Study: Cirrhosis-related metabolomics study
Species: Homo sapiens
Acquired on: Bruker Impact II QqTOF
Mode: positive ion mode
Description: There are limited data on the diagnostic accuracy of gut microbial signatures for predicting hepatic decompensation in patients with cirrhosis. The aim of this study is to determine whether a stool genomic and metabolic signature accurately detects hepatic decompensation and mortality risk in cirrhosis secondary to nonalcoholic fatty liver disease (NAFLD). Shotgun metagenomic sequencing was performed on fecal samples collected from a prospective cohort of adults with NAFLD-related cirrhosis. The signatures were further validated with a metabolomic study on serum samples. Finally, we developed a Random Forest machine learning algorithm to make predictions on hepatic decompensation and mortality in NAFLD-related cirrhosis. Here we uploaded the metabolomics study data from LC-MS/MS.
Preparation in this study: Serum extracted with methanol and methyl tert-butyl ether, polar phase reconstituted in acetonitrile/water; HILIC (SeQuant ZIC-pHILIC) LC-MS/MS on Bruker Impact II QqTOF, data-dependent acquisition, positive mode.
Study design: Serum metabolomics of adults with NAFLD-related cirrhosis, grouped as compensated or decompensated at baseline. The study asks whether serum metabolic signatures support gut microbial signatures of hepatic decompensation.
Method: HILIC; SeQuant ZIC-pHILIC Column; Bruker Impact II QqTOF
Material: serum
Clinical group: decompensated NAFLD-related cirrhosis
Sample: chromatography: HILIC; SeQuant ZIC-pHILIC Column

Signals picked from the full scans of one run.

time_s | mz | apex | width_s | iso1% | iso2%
166 | 724.908 | 1.6e3 | 65 | - | -
166 | 753.531 | 1.3e3 | 27 | - | -
166 | 654.429 | 1.3e3 | 18 | - | -
169 | 281.159 | 1.9e3 | 15 | - | -
169 | 155.069 | 1.9e3 | 12 | - | -
169 | 241.106 | 1.5e3 | 12 | - | -
169 | 733.319 | 1.5e3 | 53 | - | -
169 | 904.595 | 1.4e3 | 21 | 81 | -
169 | 882.617 | 1.2e3 | 27 | - | -
169 | 850.837 | 8.7e2 | 44 | - | -
172 | 1000.102 | 2.3e3 | 47 | 67 | -
172 | 151.074 | 2.0e3 | 12 | - | -
172 | 135.101 | 1.9e3 | 12 | - | -
172 | 158.117 | 1.5e3 | 27 | - | -
172 | 788.752 | 9.9e2 | 29 | - | -
172 | 749.019 | 9.9e2 | 29 | - | -
175 | 331.128 | 2.2e3 | 15 | - | -
175 | 464.283 | 2.1e3 | 62 | - | -
175 | 718.705 | 1.7e3 | 59 | - | -
175 | 724.708 | 1.6e3 | 68 | - | -
175 | 185.116 | 1.5e3 | 18 | - | -
175 | 886.867 | 1.1e3 | 83 | - | -
175 | 858.098 | 9.8e2 | 15 | - | -
175 | 904.881 | 9.4e2 | 12 | - | -
178 | 177.111 | 2.4e3 | 18 | - | -
178 | 814.314 | 1.2e3 | 47 | - | -
178 | 747.723 | 1.2e3 | 74 | - | -
178 | 846.092 | 1.2e3 | 18 | - | -
178 | 744.726 | 1.1e3 | 24 | - | -
178 | 861.846 | 1.1e3 | 18 | - | -
178 | 785.290 | 1.0e3 | 26 | - | -
181 | 800.414 | 2.2e3 | 18 | 54 | -
181 | 633.256 | 2.1e3 | 18 | - | -
181 | 483.295 | 1.4e3 | 56 | - | -
181 | 315.195 | 1.3e3 | 18 | - | -
181 | 715.898 | 1.3e3 | 27 | - | -
181 | 894.122 | 1.1e3 | 71 | - | -
181 | 809.166 | 9.7e2 | 39 | - | -
181 | 678.077 | 9.5e2 | 42 | - | -
181 | 871.606 | 9.0e2 | 56 | - | -
181 | 666.463 | 8.7e2 | 20 | - | -
183 | 864.606 | 1.4e3 | 56 | - | -
183 | 916.139 | 1.2e3 | 80 | - | -
183 | 826.576 | 8.4e2 | 27 | - | -
186 | 927.145 | 1.1e3 | 27 | - | -
186 | 937.653 | 8.8e2 | 12 | - | -
186 | 852.560 | 8.4e2 | 36 | - | -
189 | 821.563 | 1.6e3 | 20 | - | -
189 | 213.111 | 1.5e3 | 15 | - | -
189 | 132.101 | 1.3e3 | 162 | - | -
189 | 879.364 | 1.1e3 | 53 | - | -
189 | 697.485 | 1.1e3 | 36 | - | -
189 | 823.774 | 1.0e3 | 59 | - | -
192 | 779.944 | 1.3e3 | 44 | - | -
192 | 777.748 | 1.2e3 | 24 | - | -
192 | 854.586 | 1.2e3 | 65 | - | -
192 | 704.693 | 9.0e2 | 20 | - | -
192 | 731.106 | 9.0e2 | 27 | - | -
192 | 786.744 | 8.4e2 | 27 | - | -
192 | 847.335 | 7.5e2 | 27 | - | -
192 | 713.696 | 7.1e2 | 18 | - | -
195 | 153.090 | 2.4e3 | 24 | - | -
195 | 718.903 | 1.4e3 | 62 | - | -
195 | 799.559 | 1.3e3 | 27 | - | -
195 | 810.555 | 1.3e3 | 24 | - | -
195 | 850.083 | 1.0e3 | 27 | - | -
195 | 701.096 | 9.3e2 | 20 | - | -
195 | 876.354 | 8.3e2 | 38 | - | -
195 | 821.813 | 7.5e2 | 18 | - | -
198 | 122.096 | 1.3e3 | 89 | - | -
198 | 883.610 | 1.2e3 | 80 | - | -
198 | 817.973 | 1.2e3 | 35 | - | -
198 | 709.000 | 9.9e2 | 15 | - | -
198 | 879.861 | 9.6e2 | 65 | - | -
198 | 679.979 | 8.6e2 | 24 | - | -
201 | 315.134 | 1.9e3 | 62 | - | -
204 | 812.366 | 1.6e3 | 36 | - | -
204 | 876.602 | 1.5e3 | 42 | - | -
204 | 187.142 | 1.5e3 | 21 | - | -
204 | 575.372 | 1.2e3 | 44 | - | -
204 | 728.101 | 1.2e3 | 18 | - | -
204 | 832.978 | 1.1e3 | 18 | - | -
204 | 709.489 | 1.1e3 | 21 | - | -
204 | 647.267 | 1.0e3 | 15 | - | -
204 | 908.883 | 9.5e2 | 39 | - | -
207 | 347.160 | 1.6e3 | 33 | - | -
207 | 949.157 | 9.3e2 | 42 | - | -
210 | 967.663 | 1.0e3 | 33 | - | -
210 | 938.395 | 1.0e3 | 18 | - | -
213 | 941.657 | 1.0e3 | 44 | - | -
213 | 945.160 | 9.7e2 | 33 | - | -
213 | 996.691 | 9.7e2 | 21 | - | -
213 | 974.672 | 7.2e2 | 18 | - | -
213 | 1000.193 | 6.6e2 | 12 | - | -
216 | 536.332 | 1.3e3 | 18 | - | -
216 | 975.541 | 9.9e2 | 30 | - | -
216 | 125.070 | 9.1e2 | 18 | - | -
216 | 992.684 | 8.7e2 | 15 | - | -
216 | 931.148 | 8.2e2 | 18 | - | -
219 | 767.383 | 2.4e3 | 45 | - | -
219 | 510.321 | 1.2e3 | 12 | - | -
219 | 930.900 | 9.6e2 | 24 | - | -
219 | 934.143 | 7.9e2 | 24 | 174 | -
222 | 849.435 | 1.5e3 | 30 | - | -
222 | 934.399 | 1.1e3 | 21 | - | -
222 | 682.316 | 9.5e2 | 27 | - | -
222 | 879.850 | 9.2e2 | 30 | - | -
222 | 956.418 | 7.7e2 | 18 | - | -
225 | 848.433 | 2.3e3 | 42 | 52 | -
225 | 794.752 | 1.5e3 | 77 | - | -
225 | 111.055 | 1.3e3 | 27 | - | -
225 | 800.356 | 1.3e3 | 50 | - | -
225 | 858.094 | 1.2e3 | 36 | - | -
225 | 938.149 | 1.1e3 | 36 | - | -
228 | 214.143 | 2.4e3 | 44 | - | -
228 | 757.526 | 2.2e3 | 59 | - | -
228 | 727.512 | 1.7e3 | 50 | - | -
228 | 730.909 | 1.7e3 | 121 | - | -
228 | 742.916 | 1.7e3 | 35 | - | -
228 | 750.529 | 1.6e3 | 39 | - | -
228 | 765.337 | 1.6e3 | 47 | - | -
228 | 785.546 | 1.6e3 | 30 | - | -
228 | 670.466 | 1.1e3 | 44 | - | -
228 | 684.479 | 1.0e3 | 95 | - | -
228 | 874.003 | 9.9e2 | 15 | - | -
228 | 784.545 | 9.7e2 | 21 | - | -
231 | 516.299 | 2.2e3 | 41 | - | -
231 | 736.713 | 2.0e3 | 48 | - | -
231 | 763.330 | 1.6e3 | 56 | - | -
231 | 774.347 | 1.6e3 | 27 | - | -
231 | 725.109 | 1.4e3 | 74 | - | -
231 | 724.005 | 1.4e3 | 24 | - | -
231 | 771.140 | 1.3e3 | 103 | - | -
231 | 897.375 | 1.3e3 | 62 | - | -
231 | 786.944 | 1.2e3 | 18 | - | -
231 | 804.359 | 1.2e3 | 77 | - | -
231 | 789.745 | 1.2e3 | 45 | - | -
231 | 883.362 | 1.2e3 | 62 | - | -
231 | 711.666 | 1.2e3 | 85 | - | -
231 | 768.137 | 1.2e3 | 68 | - | -
231 | 776.947 | 1.1e3 | 50 | - | -
231 | 897.414 | 1.1e3 | 24 | - | -
231 | 675.141 | 9.1e2 | 24 | - | -
234 | 795.153 | 2.1e3 | 48 | - | -
234 | 759.930 | 2.1e3 | 48 | - | -
234 | 788.950 | 2.1e3 | 56 | - | -
234 | 765.932 | 2.0e3 | 50 | - | -
234 | 762.731 | 1.9e3 | 56 | - | -
234 | 751.325 | 1.9e3 | 50 | - | -
234 | 841.781 | 1.6e3 | 50 | - | -
234 | 798.354 | 1.6e3 | 45 | - | -
234 | 769.398 | 1.6e3 | 39 | - | -
234 | 733.912 | 1.5e3 | 112 | - | -
234 | 806.361 | 1.5e3 | 62 | - | -
234 | 728.681 | 1.5e3 | 42 | - | -
234 | 810.560 | 1.4e3 | 65 | - | -
234 | 131.117 | 1.3e3 | 83 | - | -
234 | 725.304 | 1.3e3 | 50 | - | -
234 | 772.132 | 1.3e3 | 65 | - | -
234 | 719.337 | 1.3e3 | 35 | - | -
234 | 721.341 | 1.3e3 | 21 | - | -
234 | 868.847 | 1.2e3 | 27 | - | -
234 | 734.504 | 1.1e3 | 48 | - | -
234 | 833.376 | 1.1e3 | 30 | - | -
234 | 740.512 | 1.1e3 | 65 | - | -
234 | 695.486 | 1.1e3 | 21 | - | -
234 | 699.323 | 1.0e3 | 27 | - | -
234 | 927.641 | 1.0e3 | 53 | - | -
234 | 706.996 | 1.0e3 | 18 | - | -
234 | 867.999 | 1.0e3 | 24 | - | -
234 | 677.808 | 1.0e3 | 24 | - | -
237 | 114.066 | 2.3e3 | 68 | - | -
237 | 231.122 | 2.3e3 | 24 | - | -
237 | 733.710 | 2.0e3 | 38 | - | -
237 | 774.738 | 1.8e3 | 62 | - | -
237 | 759.732 | 1.8e3 | 121 | - | -
237 | 827.373 | 1.8e3 | 68 | - | -
237 | 835.780 | 1.8e3 | 50 | - | -
237 | 713.496 | 1.7e3 | 53 | - | -
237 | 829.777 | 1.6e3 | 48 | - | -
237 | 993.498 | 1.5e3 | 33 | - | -
237 | 827.570 | 1.5e3 | 62 | - | -
237 | 736.914 | 1.5e3 | 104 | - | -
237 | 788.752 | 1.4e3 | 62 | - | -
237 | 727.910 | 1.4e3 | 106 | - | -
237 | 191.163 | 1.3e3 | 118 | - | -
237 | 898.375 | 1.3e3 | 71 | - | -
237 | 901.386 | 1.2e3 | 33 | - | -
237 | 838.790 | 1.2e3 | 27 | - | -
237 | 707.693 | 1.2e3 | 68 | - | -
237 | 692.319 | 1.1e3 | 53 | - | -
237 | 950.539 | 1.1e3 | 12 | - | -
237 | 806.162 | 1.0e3 | 71 | - | -
240 | 809.764 | 2.3e3 | 53 | - | -
240 | 794.752 | 2.3e3 | 42 | - | -
240 | 824.371 | 2.1e3 | 53 | - | -
240 | 800.955 | 2.1e3 | 53 | - | -
240 | 739.318 | 2.1e3 | 56 | - | -
240 | 786.346 | 2.1e3 | 50 | - | -
240 | 762.931 | 2.0e3 | 83 | - | -
240 | 748.125 | 1.9e3 | 53 | - | -
240 | 295.107 | 1.8e3 | 53 | - | -
240 | 780.939 | 1.8e3 | 50 | - | -
240 | 777.143 | 1.7e3 | 62 | - | -
240 | 836.180 | 1.7e3 | 50 | - | -
240 | 817.971 | 1.7e3 | 41 | - | -
240 | 188.127 | 1.7e3 | 38 | - | -
240 | 820.972 | 1.6e3 | 83 | - | -
240 | 743.386 | 1.6e3 | 33 | - | -
240 | 823.974 | 1.6e3 | 53 | - | -
240 | 832.781 | 1.5e3 | 53 | - | -
240 | 779.948 | 1.4e3 | 50 | - | -
240 | 868.200 | 1.4e3 | 53 | - | -
240 | 905.628 | 1.4e3 | 44 | - | -
240 | 709.327 | 1.4e3 | 15 | - | -
240 | 795.557 | 1.4e3 | 27 | - | -
240 | 775.137 | 1.3e3 | 38 | - | -
240 | 704.325 | 1.2e3 | 38 | 101 | -
240 | 894.367 | 1.2e3 | 47 | - | -
240 | 767.870 | 1.2e3 | 27 | - | -
240 | 850.987 | 1.2e3 | 42 | - | -
240 | 814.566 | 1.2e3 | 38 | - | -
240 | 723.506 | 1.1e3 | 18 | - | -
240 | 701.825 | 1.1e3 | 47 | 111 | -
240 | 770.376 | 1.1e3 | 35 | - | -
243 | 815.368 | 2.2e3 | 48 | - | -
243 | 769.134 | 2.2e3 | 47 | - | -
243 | 792.151 | 2.1e3 | 45 | - | -
243 | 745.321 | 1.9e3 | 50 | - | -
243 | 771.340 | 1.8e3 | 86 | - | -
243 | 783.146 | 1.8e3 | 53 | - | -
243 | 782.947 | 1.8e3 | 110 | - | -
243 | 806.959 | 1.8e3 | 65 | - | -
243 | 783.743 | 1.6e3 | 62 | - | -
243 | 724.504 | 1.5e3 | 71 | - | -
243 | 807.157 | 1.5e3 | 59 | - | -
243 | 728.509 | 1.5e3 | 62 | 93 | -
243 | 766.132 | 1.5e3 | 62 | - | -
243 | 886.590 | 1.4e3 | 18 | - | -
243 | 908.634 | 1.4e3 | 38 | - | -
243 | 912.630 | 1.3e3 | 98 | - | -
243 | 842.183 | 1.3e3 | 41 | - | -
243 | 811.966 | 1.3e3 | 24 | - | -
243 | 739.117 | 1.2e3 | 45 | - | -
243 | 785.750 | 1.2e3 | 56 | - | -
243 | 985.678 | 9.6e2 | 21 | - | -
246 | 789.548 | 2.4e3 | 65 | - | -
246 | 760.129 | 2.3e3 | 50 | - | -
246 | 742.518 | 2.1e3 | 53 | - | -
246 | 806.761 | 2.1e3 | 50 | - | -
246 | 716.500 | 2.1e3 | 59 | - | -
246 | 701.491 | 2.0e3 | 44 | 69 | -
246 | 830.175 | 2.0e3 | 48 | - | -
246 | 763.129 | 2.0e3 | 56 | - | -
246 | 826.975 | 1.9e3 | 53 | - | -
246 | 797.556 | 1.9e3 | 53 | 74 | -
246 | 791.746 | 1.8e3 | 30 | 74 | -
246 | 780.144 | 1.8e3 | 50 | 55 | -
246 | 774.937 | 1.8e3 | 50 | - | -
246 | 795.353 | 1.7e3 | 59 | - | -
246 | 768.343 | 1.7e3 | 47 | - | -
246 | 826.776 | 1.5e3 | 48 | - | -
246 | 830.377 | 1.5e3 | 59 | - | -
246 | 281.158 | 1.5e3 | 15 | - | -
246 | 797.359 | 1.5e3 | 59 | - | -
246 | 682.473 | 1.4e3 | 41 | - | -
246 | 853.393 | 1.4e3 | 53 | - | -
246 | 714.166 | 1.4e3 | 50 | - | -
246 | 876.808 | 1.4e3 | 33 | - | -
246 | 812.962 | 1.4e3 | 65 | - | -
246 | 771.140 | 1.3e3 | 103 | - | -
246 | 859.594 | 1.3e3 | 56 | - | -
246 | 867.803 | 1.3e3 | 50 | - | -
246 | 739.918 | 1.3e3 | 32 | - | -
246 | 728.305 | 1.3e3 | 59 | - | -
246 | 734.111 | 1.3e3 | 71 | - | -
246 | 722.304 | 1.2e3 | 109 | - | -
246 | 689.982 | 1.2e3 | 27 | - | -
246 | 864.800 | 1.1e3 | 18 | - | -
246 | 858.799 | 1.1e3 | 33 | - | -
246 | 724.337 | 1.1e3 | 18 | - | -
246 | 768.026 | 1.0e3 | 27 | - | -
249 | 821.370 | 2.5e3 | 47 | - | -
249 | 797.955 | 2.4e3 | 50 | - | -
249 | 786.548 | 2.4e3 | 53 | - | -
249 | 789.350 | 2.2e3 | 53 | - | -
249 | 754.125 | 2.1e3 | 24 | - | -
249 | 838.581 | 2.0e3 | 41 | - | -
249 | 780.743 | 1.9e3 | 92 | - | -
249 | 754.325 | 1.9e3 | 48 | - | -
249 | 762.721 | 1.8e3 | 27 | - | -
249 | 757.128 | 1.8e3 | 133 | - | -
249 | 835.980 | 1.8e3 | 65 | - | -
249 | 750.523 | 1.8e3 | 33 | - | -
249 | 697.156 | 1.7e3 | 41 | - | -
249 | 829.976 | 1.7e3 | 41 | - | -
249 | 169.096 | 1.6e3 | 15 | - | -
249 | 731.109 | 1.5e3 | 53 | - | -
249 | 840.393 | 1.5e3 | 15 | - | -
249 | 824.771 | 1.5e3 | 21 | - | -
249 | 716.666 | 1.5e3 | 33 | - | -
249 | 859.395 | 1.4e3 | 47 | - | -
249 | 730.709 | 1.4e3 | 83 | - | -
249 | 724.903 | 1.3e3 | 30 | - | -
249 | 751.723 | 1.3e3 | 95 | - | -
249 | 728.109 | 1.2e3 | 53 | - | -
249 | 836.379 | 1.1e3 | 33 | - | -
249 | 733.315 | 1.1e3 | 53 | - | -
249 | 769.334 | 1.1e3 | 33 | - | -
249 | 868.401 | 1.0e3 | 65 | - | -
249 | 758.029 | 9.9e2 | 24 | 114 | -
252 | 812.563 | 2.3e3 | 45 | - | -
252 | 803.557 | 2.3e3 | 53 | - | -
252 | 794.952 | 2.3e3 | 48 | - | -
252 | 774.339 | 2.3e3 | 48 | - | -
252 | 809.363 | 2.2e3 | 47 | - | -
252 | 765.733 | 2.1e3 | 127 | - | -
252 | 826.571 | 2.1e3 | 33 | - | -
252 | 791.754 | 2.0e3 | 45 | 68 | -
252 | 809.959 | 2.0e3 | 50 | - | -
252 | 812.361 | 1.9e3 | 50 | - | -
252 | 768.735 | 1.9e3 | 50 | - | -
252 | 876.606 | 1.9e3 | 48 | - | -
252 | 838.779 | 1.9e3 | 48 | - | -
252 | 815.765 | 1.8e3 | 45 | - | -
252 | 856.392 | 1.8e3 | 50 | - | -
252 | 760.328 | 1.8e3 | 56 | - | -
252 | 818.170 | 1.7e3 | 65 | - | -
252 | 774.141 | 1.6e3 | 56 | - | -
252 | 862.197 | 1.6e3 | 50 | - | -
252 | 151.086 | 1.6e3 | 12 | - | -
252 | 850.787 | 1.6e3 | 45 | - | -
252 | 803.360 | 1.6e3 | 80 | - | -
252 | 757.328 | 1.5e3 | 68 | - | -
252 | 885.611 | 1.5e3 | 30 | - | -
252 | 861.587 | 1.5e3 | 33 | - | -
252 | 873.604 | 1.5e3 | 41 | - | -
252 | 952.660 | 1.5e3 | 47 | - | -
252 | 714.333 | 1.4e3 | 65 | - | -
252 | 809.165 | 1.4e3 | 38 | - | -
252 | 746.181 | 1.4e3 | 53 | - | -
252 | 882.609 | 1.4e3 | 45 | - | -
252 | 737.110 | 1.4e3 | 32 | - | -
252 | 815.961 | 1.4e3 | 50 | - | -
252 | 719.169 | 1.4e3 | 50 | 159 | -
252 | 731.176 | 1.3e3 | 53 | - | -
252 | 726.341 | 1.3e3 | 47 | - | -
252 | 736.320 | 1.3e3 | 32 | - | -
252 | 858.996 | 1.3e3 | 35 | - | -
252 | 692.153 | 1.3e3 | 59 | - | -
252 | 711.497 | 1.2e3 | 47 | - | -
252 | 871.005 | 1.2e3 | 41 | - | -
252 | 722.503 | 1.2e3 | 47 | - | -
252 | 754.722 | 1.2e3 | 24 | - | -
252 | 706.493 | 1.2e3 | 21 | 110 | -
252 | 710.495 | 1.1e3 | 32 | - | -
252 | 757.861 | 1.1e3 | 21 | 100 | -
252 | 684.979 | 1.1e3 | 29 | - | -
252 | 726.173 | 1.0e3 | 50 | - | -
252 | 912.381 | 1.0e3 | 24 | - | -
252 | 835.378 | 1.0e3 | 24 | - | -
252 | 861.797 | 9.9e2 | 18 | - | -
252 | 680.144 | 9.6e2 | 53 | 151 | -
255 | 838.980 | 2.5e3 | 44 | - | -
255 | 748.324 | 2.5e3 | 47 | - | -
255 | 821.171 | 2.4e3 | 41 | - | -
255 | 827.175 | 2.3e3 | 41 | - | -
255 | 780.345 | 2.3e3 | 48 | - | -
255 | 853.590 | 2.2e3 | 53 | - | -
255 | 783.346 | 2.2e3 | 53 | - | -
255 | 818.368 | 2.2e3 | 50 | - | -
255 | 800.757 | 2.2e3 | 56 | - | -
255 | 797.755 | 2.0e3 | 50 | - | -
255 | 785.949 | 2.0e3 | 42 | - | -
255 | 765.932 | 2.0e3 | 50 | - | -
255 | 841.393 | 2.0e3 | 48 | - | -
255 | 832.976 | 1.9e3 | 50 | - | -
255 | 734.012 | 1.9e3 | 38 | 73 | -
255 | 109.076 | 1.8e3 | 24 | - | -
255 | 699.488 | 1.8e3 | 53 | - | -
255 | 818.764 | 1.7e3 | 53 | - | -
255 | 687.648 | 1.7e3 | 15 | - | -
255 | 909.624 | 1.7e3 | 56 | - | -
255 | 812.762 | 1.7e3 | 48 | - | -
255 | 777.941 | 1.7e3 | 48 | - | -
255 | 800.364 | 1.6e3 | 41 | - | -
255 | 742.318 | 1.6e3 | 47 | - | -
255 | 853.790 | 1.6e3 | 44 | - | -
255 | 728.671 | 1.6e3 | 15 | - | -
255 | 847.788 | 1.6e3 | 41 | - | -
255 | 860.563 | 1.6e3 | 18 | - | -
255 | 801.553 | 1.5e3 | 41 | - | -
255 | 736.013 | 1.5e3 | 44 | - | -
255 | 847.987 | 1.5e3 | 50 | - | -
255 | 772.535 | 1.5e3 | 50 | - | -
255 | 839.179 | 1.5e3 | 41 | - | -
255 | 844.388 | 1.5e3 | 50 | - | -
255 | 853.193 | 1.4e3 | 53 | - | -
255 | 823.575 | 1.4e3 | 47 | - | -
255 | 766.330 | 1.4e3 | 56 | - | -
